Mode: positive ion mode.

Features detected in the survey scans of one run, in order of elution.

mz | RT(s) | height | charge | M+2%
249.163 | 1020 | 5.0e1 | - | -
175.143 | 1020 | 4.5e1 | - | -
248.152 | 1020 | 3.1e1 | - | -
184.169 | 1020 | 2.6e1 | - | -
567.524 | 1020 | 2.4e1 | - | -
657.540 | 1021 | 4.9e1 | - | -
614.491 | 1021 | 3.1e1 | - | -
610.576 | 1022 | 7.2e1 | - | -
511.457 | 1022 | 2.4e1 | - | -
630.545 | 1022 | 6.2e1 | - | -
579.519 | 1022 | 5.3e1 | - | -
414.250 | 1022 | 2.4e1 | - | -
507.436 | 1022 | 1.9e1 | - | -
170.091 | 1022 | 1.2e1 | - | -
536.473 | 1023 | 6.7e1 | - | -
702.618 | 1023 | 5.2e1 | - | -
690.635 | 1023 | 5.2e1 | - | -
510.474 | 1023 | 4.6e1 | - | -
689.611 | 1023 | 4.0e1 | - | -
561.472 | 1023 | 3.7e1 | - | -
738.645 | 1023 | 3.0e1 | - | -
644.557 | 1023 | 7.3e1 | - | -
616.526 | 1023 | 7.2e1 | - | -
413.239 | 1023 | 6.1e1 | - | -
589.491 | 1023 | 5.1e1 | - | -
526.492 | 1023 | 4.8e1 | - | -
528.502 | 1023 | 3.2e1 | - | -
671.577 | 1023 | 3.1e1 | - | -
427.260 | 1023 | 2.7e1 | - | -
494.423 | 1023 | 2.4e1 | - | -
514.497 | 1023 | 2.3e1 | - | -
468.419 | 1023 | 1.2e1 | - | -
607.543 | 1024 | 6.8e1 | - | -
560.470 | 1024 | 5.0e1 | - | -
614.515 | 1024 | 5.0e1 | - | -
684.586 | 1024 | 4.0e1 | - | -
673.574 | 1024 | 3.9e1 | - | -
611.568 | 1024 | 3.6e1 | - | -
598.564 | 1024 | 3.5e1 | - | -
401.915 | 1024 | 2.4e1 | - | -
554.518 | 1024 | 6.7e1 | - | -
602.517 | 1024 | 6.3e1 | - | -
716.643 | 1024 | 5.4e1 | - | -
663.607 | 1024 | 5.3e1 | - | -
680.603 | 1024 | 5.2e1 | - | -
273.153 | 1024 | 5.2e1 | - | -
629.527 | 1024 | 4.8e1 | - | -
583.541 | 1024 | 4.2e1 | - | -
601.493 | 1024 | 3.7e1 | - | -
691.620 | 1024 | 3.5e1 | - | -
668.674 | 1024 | 1.4e1 | - | -
539.486 | 1025 | 4.9e1 | - | -
512.484 | 1025 | 4.4e1 | - | -
575.478 | 1025 | 3.4e1 | - | -
215.120 | 1025 | 3.0e1 | - | -
541.508 | 1025 | 2.9e1 | - | -
544.447 | 1025 | 2.8e1 | - | -
742.650 | 1025 | 2.7e1 | - | -
623.571 | 1025 | 6.9e1 | - | -
743.430 | 1025 | 6.3e1 | - | -
572.474 | 1025 | 5.0e1 | - | -
518.423 | 1025 | 2.7e1 | - | -
504.422 | 1025 | 2.1e1 | - | -
471.304 | 1025 | 2.1e1 | - | -
740.631 | 1026 | 2.5e1 | - | -
773.731 | 1026 | 2.2e1 | - | -
490.396 | 1026 | 1.9e1 | - | -
633.547 | 1026 | 6.3e1 | - | -
630.536 | 1026 | 5.7e1 | - | -
563.485 | 1026 | 4.9e1 | - | -
421.308 | 1026 | 4.5e1 | - | -
537.476 | 1026 | 4.0e1 | - | -
1103.624 | 1026 | 3.5e1 | - | -
566.840 | 1026 | 1.8e1 | - | -
605.532 | 1027 | 7.1e1 | - | -
593.524 | 1027 | 6.3e1 | - | -
680.632 | 1027 | 5.6e1 | - | -
617.527 | 1027 | 5.3e1 | - | -
730.654 | 1027 | 4.2e1 | - | -
687.582 | 1027 | 3.7e1 | - | -
685.147 | 1027 | 3.0e1 | - | -
733.640 | 1027 | 2.8e1 | - | -
466.388 | 1027 | 2.2e1 | - | -
861.568 | 1027 | 1.8e1 | - | -
713.626 | 1027 | 1.7e1 | - | -
581.532 | 1027 | 6.0e1 | - | -
684.137 | 1027 | 3.8e1 | - | -
738.626 | 1027 | 3.2e1 | - | -
698.162 | 1027 | 1.9e1 | - | -
751.731 | 1027 | 1.7e1 | - | -
588.504 | 1028 | 6.5e1 | - | -
524.476 | 1028 | 6.4e1 | - | -
420.295 | 1028 | 5.8e1 | - | -
589.505 | 1028 | 5.4e1 | - | -
511.458 | 1028 | 2.6e1 | - | -
603.511 | 1028 | 6.3e1 | - | -
647.573 | 1028 | 6.0e1 | - | -
649.589 | 1028 | 5.9e1 | - | -
643.534 | 1028 | 5.1e1 | - | -
570.551 | 1028 | 4.3e1 | - | -
